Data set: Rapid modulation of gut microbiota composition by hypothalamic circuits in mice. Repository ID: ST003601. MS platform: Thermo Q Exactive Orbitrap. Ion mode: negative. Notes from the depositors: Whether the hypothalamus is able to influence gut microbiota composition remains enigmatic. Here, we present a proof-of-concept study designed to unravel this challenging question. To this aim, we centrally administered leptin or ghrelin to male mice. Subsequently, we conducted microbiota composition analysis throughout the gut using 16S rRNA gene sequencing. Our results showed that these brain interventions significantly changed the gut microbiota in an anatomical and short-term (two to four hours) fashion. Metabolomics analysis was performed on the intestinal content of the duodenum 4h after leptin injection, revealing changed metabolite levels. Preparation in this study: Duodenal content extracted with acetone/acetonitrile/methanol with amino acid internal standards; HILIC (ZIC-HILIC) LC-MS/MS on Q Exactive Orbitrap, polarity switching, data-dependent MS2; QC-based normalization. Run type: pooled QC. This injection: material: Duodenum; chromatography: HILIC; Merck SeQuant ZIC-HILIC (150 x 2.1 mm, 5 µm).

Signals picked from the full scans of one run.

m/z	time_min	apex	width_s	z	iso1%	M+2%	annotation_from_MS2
134.8961	0.13	8.3e5	12	-	-	-
91.0044	0.35	6.3e7	25	-	-	-
146.9672	0.56	7.4e6	23	-	-	-
61.9883	0.62	8.0e6	23	-	-	-
133.0155	0.62	1.1e6	33	-	-	-
89.0251	0.73	8.9e5	17	-	-	-
91.0044	0.78	9.8e7	40	-	-	-
68.9958	0.78	8.5e5	36	-	-	-
265.1478	0.84	6.4e6	10	-	-	-
293.1787	0.84	1.1e6	13	-	-	-
467.2993	0.84	6.4e5	10	-	-	-
303.2331	0.89	2.0e6	10	-	-	-
313.2387	0.95	8.0e6	20	-	-	-
399.2756	0.95	2.5e6	10	-	-	-
80.9753	0.95	2.2e6	20	-	-	-
82.9724	0.95	8.1e5	17	-	-	-
423.2755	0.95	7.6e5	10	-	-	-
453.2861	1.01	7.2e6	17	-	-	-	cholic acid, C24H40O5 [M+HCOO]-
128.0367	1.01	3.3e6	14	-	-	-
172.0990	1.01	7.3e5	24	-	-	-
321.2107	1.01	5.8e5	20	-	-	-
149.9956	1.06	1.4e7	14	1	5	-
512.2687	1.06	1.4e7	10	1	28	-	C26H42NO7S-
91.0044	1.12	8.6e7	27	-	-	-
514.2842	1.23	1.1e7	20	1	28	3
61.9883	1.23	9.2e6	17	-	-	-
468.2601	1.23	1.1e6	10	-	-	-
141.9249	1.23	9.2e5	13	-	-	-
182.9895	1.29	1.6e8	13	1	3	-
228.9944	1.29	9.0e7	13	1	4	1
245.9841	1.29	3.9e6	13	-	-	-
132.9930	1.29	3.1e6	13	-	-	-
166.9947	1.29	1.3e6	17	-	-	-
125.9301	1.29	1.0e6	17	-	-	-
437.2908	1.29	9.2e5	10	-	-	-
218.9656	1.29	6.5e5	17	-	-	-
117.0571	1.34	2.5e7	13	-	-	-
129.0571	1.34	2.3e7	10	1	6	-
172.0990	1.34	1.4e7	13	-	-	-
83.0255	1.34	6.3e6	13	-	-	-
131.0726	1.34	3.7e6	13	-	-	-
103.0411	1.34	3.1e6	10	1	5	-
187.0984	1.34	1.6e6	13	-	-	-
149.9956	1.40	6.9e6	150	-	-	-
158.0833	1.40	1.7e6	13	-	-	-
144.9246	1.40	9.3e5	13	-	-	-
222.0270	1.45	1.5e7	20	-	-	-
190.0553	1.45	7.3e6	10	-	-	-
128.0366	1.45	2.0e6	26	-	-	-
202.1092	1.45	1.6e6	10	-	-	-
451.2698	1.45	1.2e6	13	-	-	-	C25H39O7-
235.0649	1.45	5.8e5	17	-	-	-
112.9870	1.51	9.4e7	13	1	2	-
135.9722	1.51	6.9e7	10	1	2	4
206.0134	1.51	1.3e7	10	-	-	-
273.0201	1.51	1.2e7	19	-	-	-
453.2855	1.51	7.4e6	13	1	30	-	cholic acid, C24H40O5 [M+HCOO]-
217.0656	1.51	5.4e6	13	-	-	-
68.9958	1.51	5.1e6	13	-	-	-
135.0313	1.51	3.9e6	13	-	-	-
89.0230	1.51	2.3e6	13	-	-	-
91.0290	1.51	2.2e6	16	-	-	-
255.0097	1.51	1.9e6	19	-	-	-
296.9814	1.51	1.1e6	13	-	-	-
124.9563	1.51	1.1e6	17	-	-	-
178.0519	1.51	8.4e5	16	-	-	-
89.0251	1.56	1.5e8	19	-	-	-
385.2233	1.56	1.1e7	16	-	-	-	C20H33O7-
130.0522	1.56	6.1e6	13	-	-	-
147.0675	1.56	1.2e6	13	-	-	-
188.9505	1.56	7.3e5	23	-	-	-
421.1998	1.56	6.7e5	16	-	-	-
91.0044	1.62	6.5e7	19	-	-	-
253.0177	1.62	9.8e5	10	-	-	-
162.0242	1.62	8.3e5	13	-	-	-
115.0414	1.62	8.0e5	13	-	-	-
363.0181	1.62	6.8e5	16	-	-	-
321.0441	1.67	1.8e7	13	1	16	4
337.0388	1.67	6.2e6	13	1	15	4
160.0626	1.67	1.0e6	10	-	-	-
219.0150	1.67	9.9e5	13	-	-	-
208.9863	1.67	6.6e5	10	-	-	-
218.1039	1.72	1.7e7	13	1	9	-
254.0801	1.72	4.8e6	13	-	-	-
281.0989	1.72	3.6e6	13	-	-	-
163.0260	1.72	1.9e6	13	-	-	-
333.0075	1.72	1.3e6	13	-	-	-	C15H9O7S-
256.0772	1.72	1.3e6	13	-	-	-
207.0517	1.72	9.8e5	13	-	-	-
152.9971	1.72	9.0e5	10	-	-	-
115.0050	1.78	2.2e6	10	-	-	-
259.1297	1.83	2.4e6	10	-	-	-
273.0378	1.83	1.2e6	19	-	-	-
295.1065	1.83	1.1e6	13	-	-	-
192.0344	1.83	1.0e6	13	1	5	-
241.1196	1.83	8.9e5	13	-	-	-
99.0096	1.83	6.7e5	16	-	-	-
111.0213	1.89	5.0e6	10	-	-	-
201.0888	1.89	4.3e6	13	-	-	-
301.0152	1.89	2.5e6	10	-	-	-
